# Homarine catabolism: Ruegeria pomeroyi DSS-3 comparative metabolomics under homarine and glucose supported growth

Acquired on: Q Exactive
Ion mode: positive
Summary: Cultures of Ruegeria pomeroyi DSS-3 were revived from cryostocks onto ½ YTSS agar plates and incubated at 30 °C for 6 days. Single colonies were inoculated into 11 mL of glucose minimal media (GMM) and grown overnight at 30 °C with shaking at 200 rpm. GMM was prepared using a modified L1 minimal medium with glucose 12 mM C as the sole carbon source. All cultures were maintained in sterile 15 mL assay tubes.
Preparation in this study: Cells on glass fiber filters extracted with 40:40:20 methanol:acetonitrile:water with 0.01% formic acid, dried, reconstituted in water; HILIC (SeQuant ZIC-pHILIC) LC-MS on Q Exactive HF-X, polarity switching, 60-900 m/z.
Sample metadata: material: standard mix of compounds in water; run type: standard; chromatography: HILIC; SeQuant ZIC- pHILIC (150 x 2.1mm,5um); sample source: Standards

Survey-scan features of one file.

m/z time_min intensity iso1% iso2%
160.0737 11.37 5.3e4 - -
240.1424 11.37 3.8e4 - -
687.0973 11.37 3.7e4 - -
198.1489 11.37 3.3e4 - -
587.0900 11.37 2.2e4 - -
107.0707 11.37 2.0e4 - -
167.1068 11.37 1.9e4 - -
385.5315 11.39 2.8e4 - -
70.0295 11.39 2.4e4 - -
309.0691 11.39 2.1e4 - -
456.2024 11.40 7.5e4 - -
161.0961 11.40 4.7e4 - -
226.7544 11.40 2.8e4 - -
181.0477 11.40 2.4e4 - -
226.0380 11.40 2.4e4 - -
207.0728 11.42 2.9e4 - -
724.0831 11.42 2.9e4 - -
172.0798 11.42 2.6e4 - -
89.1079 11.42 2.6e4 - -
256.1656 11.42 2.1e4 - -
163.0755 11.45 4.9e4 - -
179.0540 11.45 2.5e4 - -
211.1693 11.45 2.2e4 - -
142.0864 11.45 1.8e4 - -
152.0567 11.47 2.2e4 - -
151.1312 11.47 2.1e4 - -
360.1501 11.47 1.8e4 - -
387.0318 11.48 2.0e4 - -
365.0500 11.48 1.9e4 - -
253.0670 11.50 4.1e4 - -
136.0064 11.50 3.3e4 - -
438.2017 11.50 3.1e4 - -
274.0152 11.50 3.0e4 - -
78.9563 11.50 2.2e4 - -
137.9805 11.50 1.9e4 - -
275.0489 11.51 4.9e4 - -
197.9809 11.51 3.9e4 - -
228.2323 11.51 2.3e4 - -
131.0563 11.51 1.9e4 - -
265.0698 11.53 6.4e4 - -
84.9118 11.53 1.8e4 - -
355.3682 11.53 1.8e4 - -
234.0349 11.54 5.5e4 - -
105.0702 11.54 4.3e4 - -
93.0453 11.54 3.7e4 - -
296.9853 11.54 3.0e4 - -
342.0092 11.54 2.0e4 - -
234.1854 11.54 1.8e4 - -
308.0910 11.56 5.6e4 - -
237.9606 11.56 4.2e4 - -
457.1123 11.56 2.1e4 - -
240.9920 11.56 1.9e4 - -
192.1747 11.56 1.9e4 - -
167.0469 11.56 1.9e4 - -
258.0394 11.61 7.6e4 - -
300.9768 11.61 3.1e4 - -
424.0745 11.61 2.5e4 - -
165.0305 11.61 1.9e4 - -
138.0275 11.61 1.8e4 - -
238.9947 11.62 9.2e4 - -
402.0927 11.62 3.3e4 - -
350.9777 11.62 2.2e4 - -
217.0129 11.64 7.1e4 - -
105.0744 11.65 1.1e5 - -
238.0986 11.65 2.5e4 - -
148.1121 11.65 2.4e4 - -
219.9628 11.65 2.4e4 - -
271.1036 11.65 2.0e4 - -
141.1387 11.65 1.8e4 - -
72.0815 11.67 1.5e5 - -
60.0674 11.67 4.2e4 - -
96.0561 11.67 4.0e4 - -
120.0559 11.67 2.2e4 - -
306.0875 11.67 2.0e4 - -
181.1085 11.68 6.0e4 - -
112.0621 11.68 5.9e4 - -
289.0757 11.68 5.9e4 - -
105.0702 11.68 5.7e4 - -
271.0778 11.68 5.3e4 - -
223.1039 11.68 3.8e4 - -
248.0258 11.68 3.7e4 - -
212.0741 11.68 3.2e4 - -
106.0529 11.68 2.4e4 - -
223.9866 11.68 1.8e4 - -
210.0874 11.70 1.4e5 - -
228.1109 11.70 7.2e4 - -
299.9428 11.70 2.1e4 - -
171.1380 11.70 1.8e4 - -
156.0769 11.72 1.5e5 - -
97.0765 11.73 1.6e5 - -
112.0872 11.73 1.5e5 - -
89.0715 11.73 1.5e5 - -
103.0870 11.73 1.4e5 - -
89.0351 11.73 1.3e5 - -
132.1020 11.73 1.2e5 - -
85.0766 11.73 1.1e5 - -
143.0815 11.73 1.1e5 - -
140.0819 11.73 1.1e5 - -
111.0920 11.73 9.2e4 - -
76.0764 11.73 9.2e4 - -
